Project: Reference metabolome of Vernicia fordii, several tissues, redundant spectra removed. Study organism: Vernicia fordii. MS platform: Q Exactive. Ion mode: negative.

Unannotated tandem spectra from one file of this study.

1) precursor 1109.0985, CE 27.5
tall, > 25 %: 300.9995
medium, 5–25 %: 95.0128	164.9825	229.0143	245.0093	257.0096	273.0048	275.0203	299.9917	302.0030	933.0664	935.0815	973.0611	1049.0770	1109.0986
short, ≤ 5 %: 201.0192

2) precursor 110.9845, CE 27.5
tall, > 25 %: 78.9580

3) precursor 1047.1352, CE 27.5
tall, > 25 %: 275.0204	300.9996	873.1176
medium, 5–25 %: 201.0193	203.0348	229.0144	245.0095	257.0097	273.0048	299.9919	302.0030	871.1017	874.1204
short, ≤ 5 %: 258.0168	987.1130

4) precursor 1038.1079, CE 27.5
tall, > 25 %: 298.9840	300.9996	316.9945
medium, 5–25 %: 145.0288	161.0236	189.0190	217.0139	229.0143	242.9940	245.0094	257.0096	261.0047	270.9892	273.0046	275.0205	288.9997	299.9909	315.9858	317.9980	546.0906	846.0830
short, ≤ 5 %: 201.0194

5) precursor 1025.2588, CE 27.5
tall, > 25 %: 271.0254	300.0282	301.0356	447.0941
medium, 5–25 %: 151.0031	178.9983	243.0302	255.0302	448.0975

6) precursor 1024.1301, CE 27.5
tall, > 25 %: 275.0205	300.9996	850.1128
medium, 5–25 %: 201.0192	203.0349	229.0143	245.0095	257.0096	273.0048	299.9919	302.0031	848.0981	851.1146	964.1071
short, ≤ 5 %: 125.0237	258.0172	274.0130

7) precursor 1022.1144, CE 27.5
tall, > 25 %: 275.0204	300.9996	848.0970
medium, 5–25 %: 201.0191	203.0349	229.0144	245.0094	257.0096	273.0048	299.9919	302.0030	846.0823	849.1008
short, ≤ 5 %: 258.0170	298.9842	546.0901

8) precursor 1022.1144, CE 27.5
tall, > 25 %: 275.0204	300.9995	848.0969
medium, 5–25 %: 203.0349	229.0144	245.0094	257.0095	273.0049	299.9918	302.0031
short, ≤ 5 %: 185.0242	201.0192	258.0170	849.1005

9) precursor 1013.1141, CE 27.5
tall, > 25 %: 275.0204	300.9995	839.0967
medium, 5–25 %: 201.0191	203.0352	229.0142	245.0090	257.0093	273.0045	299.9916	302.0027	837.0814	840.1018
short, ≤ 5 %: 258.0168

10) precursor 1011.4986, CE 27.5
tall, > 25 %: 109.0286	137.0237	203.0711	245.0821	289.0725	1011.4977
medium, 5–25 %: 83.0127	97.0285	123.0444	125.0237	139.0394	149.0238	151.0396	159.0446	161.0603	164.0108	165.0186	179.0347	187.0398	188.0477	205.0506	859.4495

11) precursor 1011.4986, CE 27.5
tall, > 25 %: 109.0286	125.0237	137.0238	203.0713	245.0822	289.0725	1011.4983
medium, 5–25 %: 83.0128	97.0285	121.0287	123.0444	139.0395	149.0239	151.0396	159.0447	161.0603	164.0110	165.0190	179.0346	187.0398	188.0475	205.0505

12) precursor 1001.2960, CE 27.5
tall, > 25 %: 316.0229	463.0890
medium, 5–25 %: 151.0032	271.0251	287.0204	317.0296	464.0922	537.1988
short, ≤ 5 %: 178.9982	270.0174
